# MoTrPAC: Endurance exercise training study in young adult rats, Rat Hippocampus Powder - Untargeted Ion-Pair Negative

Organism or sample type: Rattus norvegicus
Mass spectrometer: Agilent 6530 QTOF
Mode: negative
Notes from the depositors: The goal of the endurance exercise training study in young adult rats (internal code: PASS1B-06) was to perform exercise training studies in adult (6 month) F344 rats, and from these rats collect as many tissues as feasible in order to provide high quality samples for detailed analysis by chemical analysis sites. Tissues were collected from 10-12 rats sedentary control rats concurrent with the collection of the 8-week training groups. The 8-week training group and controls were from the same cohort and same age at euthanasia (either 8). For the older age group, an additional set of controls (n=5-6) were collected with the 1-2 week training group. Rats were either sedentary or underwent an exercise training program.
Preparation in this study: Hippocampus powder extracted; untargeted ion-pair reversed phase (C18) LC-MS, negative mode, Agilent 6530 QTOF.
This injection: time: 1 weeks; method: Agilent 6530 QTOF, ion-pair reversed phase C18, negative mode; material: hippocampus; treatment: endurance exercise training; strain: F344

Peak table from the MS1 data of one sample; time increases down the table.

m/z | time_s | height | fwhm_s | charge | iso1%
477.970 | 96 | 1.5e3 | 17 | - | -
901.027 | 96 | 1.5e3 | 17 | - | -
1064.030 | 96 | 1.3e3 | 13 | 1 | 52
1106.077 | 96 | 1.3e3 | 15 | - | -
1062.026 | 96 | 1.3e3 | 18 | - | -
965.056 | 96 | 1.3e3 | 15 | - | -
1084.089 | 96 | 1.2e3 | 14 | - | -
1128.059 | 96 | 1.2e3 | 14 | - | -
585.051 | 97 | 4.7e3 | 15 | - | -
867.088 | 97 | 4.7e3 | 15 | - | -
726.070 | 97 | 4.6e3 | 16 | - | -
1149.125 | 97 | 4.3e3 | 13 | 1 | 30
1187.078 | 97 | 2.7e3 | 15 | 1 | 31
1030.091 | 97 | 2.7e3 | 12 | 1 | 34
905.041 | 97 | 2.5e3 | 12 | 1 | 32
239.937 | 97 | 2.3e3 | 19 | - | -
1193.091 | 97 | 1.7e3 | 9 | - | -
618.989 | 97 | 1.4e3 | 15 | - | -
601.022 | 98 | 3.3e3 | 16 | 1 | 22
623.004 | 98 | 2.7e3 | 14 | - | -
640.970 | 98 | 1.2e3 | 15 | - | -
1086.011 | 98 | 1.2e3 | 10 | - | -
1046.060 | 99 | 3.1e3 | 13 | 1 | 23
764.023 | 99 | 2.9e3 | 13 | - | -
607.033 | 99 | 2.9e3 | 12 | - | -
748.052 | 99 | 2.6e3 | 11 | - | -
466.014 | 99 | 2.0e3 | 11 | - | -
911.052 | 99 | 1.8e3 | 6 | - | -
1068.042 | 99 | 1.7e3 | 12 | 1 | 41
964.976 | 99 | 1.3e3 | 10 | - | -
1105.995 | 99 | 1.1e3 | 12 | - | -
949.003 | 99 | 1.1e3 | 9 | - | -
779.995 | 99 | 1.1e3 | 15 | - | -
786.002 | 100 | 1.9e3 | 8 | - | -
927.023 | 100 | 1.7e3 | 12 | - | -
781.989 | 100 | 1.5e3 | 9 | - | -
542.001 | 100 | 1.4e3 | 7 | - | -
1052.073 | 100 | 1.4e3 | 12 | - | -
644.987 | 100 | 1.2e3 | 10 | - | -
770.036 | 100 | 1.2e3 | 16 | - | -
383.097 | 101 | 3.3e3 | 9 | - | -
1090.028 | 101 | 1.7e3 | 13 | - | -
1127.974 | 101 | 1.3e3 | 10 | - | -
942.993 | 101 | 1.2e3 | 15 | - | -
499.951 | 101 | 1.1e3 | 8 | - | -
481.987 | 102 | 1.8e3 | 15 | - | -
243.063 | 103 | 3.2e3 | 9 | - | -
391.132 | 104 | 1.7e3 | 6 | - | -
111.020 | 106 | 3.2e3 | 8 | - | -
134.894 | 106 | 1.2e3 | 8 | - | -
388.037 | 107 | 1.8e3 | 12 | - | -
491.017 | 107 | 1.2e3 | 11 | - | -
148.044 | 108 | 3.0e3 | 9 | - | -
124.008 | 108 | 2.8e3 | 19 | - | -
375.135 | 108 | 1.9e3 | 7 | - | -
319.984 | 108 | 1.3e3 | 18 | - | -
319.077 | 109 | 2.9e3 | 7 | - | -
233.021 | 109 | 2.0e3 | 10 | - | -
563.996 | 109 | 1.2e3 | 8 | - | -
311.047 | 109 | 1.1e3 | 6 | - | -
230.047 | 110 | 2.9e3 | 9 | - | -
488.012 | 110 | 1.6e3 | 8 | - | -
477.066 | 110 | 1.3e3 | 6 | - | -
577.040 | 110 | 1.2e3 | 5 | - | -
326.001 | 110 | 1.1e3 | 11 | - | -
470.041 | 111 | 2.1e3 | 8 | - | -
552.042 | 111 | 1.3e3 | 12 | - | -
728.001 | 111 | 1.3e3 | 8 | - | -
324.006 | 111 | 1.2e3 | 9 | - | -
645.997 | 111 | 1.1e3 | 10 | - | -
141.017 | 113 | 2.7e3 | 14 | - | -
222.081 | 113 | 2.3e3 | 13 | - | -
480.985 | 114 | 2.3e3 | 21 | 1 | 42
474.970 | 114 | 1.8e3 | 23 | - | -
143.992 | 114 | 1.4e3 | 13 | - | -
146.966 | 115 | 1.4e3 | 23 | - | -
574.947 | 116 | 1.4e3 | 12 | - | -
580.989 | 116 | 1.3e3 | 13 | - | -
562.986 | 117 | 1.6e3 | 18 | - | -
516.955 | 117 | 1.5e3 | 6 | - | -
398.982 | 118 | 1.5e3 | 28 | - | -
510.933 | 118 | 1.3e3 | 15 | - | -
1051.948 | 119 | 1.2e3 | 37 | - | -
456.997 | 120 | 1.9e3 | 17 | - | -
498.983 | 120 | 1.9e3 | 11 | - | -
558.970 | 120 | 1.2e3 | 17 | - | -
672.941 | 120 | 1.1e3 | 12 | - | -
414.978 | 121 | 3.1e3 | 9 | - | -
217.003 | 121 | 2.6e3 | 27 | - | -
514.963 | 121 | 1.7e3 | 13 | - | -
299.007 | 121 | 1.6e3 | 21 | - | -
656.958 | 121 | 1.4e3 | 20 | - | -
482.984 | 121 | 1.2e3 | 17 | - | -
451.042 | 122 | 3.1e3 | 9 | - | -
234.956 | 122 | 3.0e3 | 11 | - | -
490.963 | 122 | 2.5e3 | 11 | - | -
572.969 | 122 | 1.7e3 | 9 | - | -
403.022 | 122 | 1.7e3 | 7 | - | -
545.015 | 122 | 1.6e3 | 14 | - | -
408.989 | 122 | 1.5e3 | 6 | - | -
